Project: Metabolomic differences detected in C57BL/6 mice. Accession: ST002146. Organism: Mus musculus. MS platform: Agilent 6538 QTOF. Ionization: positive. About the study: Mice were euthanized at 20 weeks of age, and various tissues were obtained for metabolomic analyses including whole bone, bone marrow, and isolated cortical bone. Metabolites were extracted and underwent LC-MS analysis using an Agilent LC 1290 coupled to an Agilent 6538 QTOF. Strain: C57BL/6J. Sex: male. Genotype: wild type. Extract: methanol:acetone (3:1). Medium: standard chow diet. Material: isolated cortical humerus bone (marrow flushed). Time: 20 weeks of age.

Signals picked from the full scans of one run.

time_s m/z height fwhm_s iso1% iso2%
1461 406.944 1.2e3 18 - -
1462 369.258 1.6e3 20 - -
1462 168.156 1.4e3 12 - -
1463 200.945 5.0e3 10 - -
1463 259.108 1.8e3 42 - -
1463 274.058 1.6e3 41 - -
1465 104.958 4.2e3 131 - -
1465 596.886 1.3e3 23 - -
1465 333.150 1.2e3 27 - -
1465 898.787 1.2e3 18 - -
1466 165.135 1.2e3 15 - -
1467 126.969 3.2e3 11 - -
1467 499.894 1.5e3 31 - -
1469 162.992 6.0e3 10 - -
1469 120.983 5.9e3 12 - -
1469 404.905 3.4e3 31 - -
1469 338.958 1.1e3 14 - -
1470 215.119 2.0e3 16 - -
1470 114.088 1.4e3 23 - -
1472 191.024 1.3e3 30 - -
1473 238.949 1.2e3 30 - -
1473 399.305 1.1e3 11 - -
1474 336.918 3.6e3 7 - -
1474 168.151 1.4e3 27 - -
1474 173.076 1.1e3 20 - -
1476 162.996 6.8e3 7 10 -
1476 447.901 2.2e3 22 - -
1478 217.097 6.7e3 7 - -
1478 369.252 1.9e3 16 - -
1478 240.230 1.8e3 7 - -
1478 812.830 1.6e3 11 - -
1478 567.891 1.3e3 25 - -
1478 355.279 1.2e3 27 - -
1478 666.804 1.2e3 14 - -
1480 326.870 1.1e3 10 - -
1482 269.985 2.4e3 19 - -
1482 215.139 1.8e3 14 - -
1482 446.879 1.6e3 31 - -
1482 369.258 1.3e3 8 - -
1484 295.936 1.5e3 25 - -
1485 702.850 8.1e3 15 - -
1485 104.954 3.4e3 11 - -
1488 162.996 7.1e3 8 - -
1489 610.902 1.4e3 31 - -
1493 355.141 1.7e3 27 - -
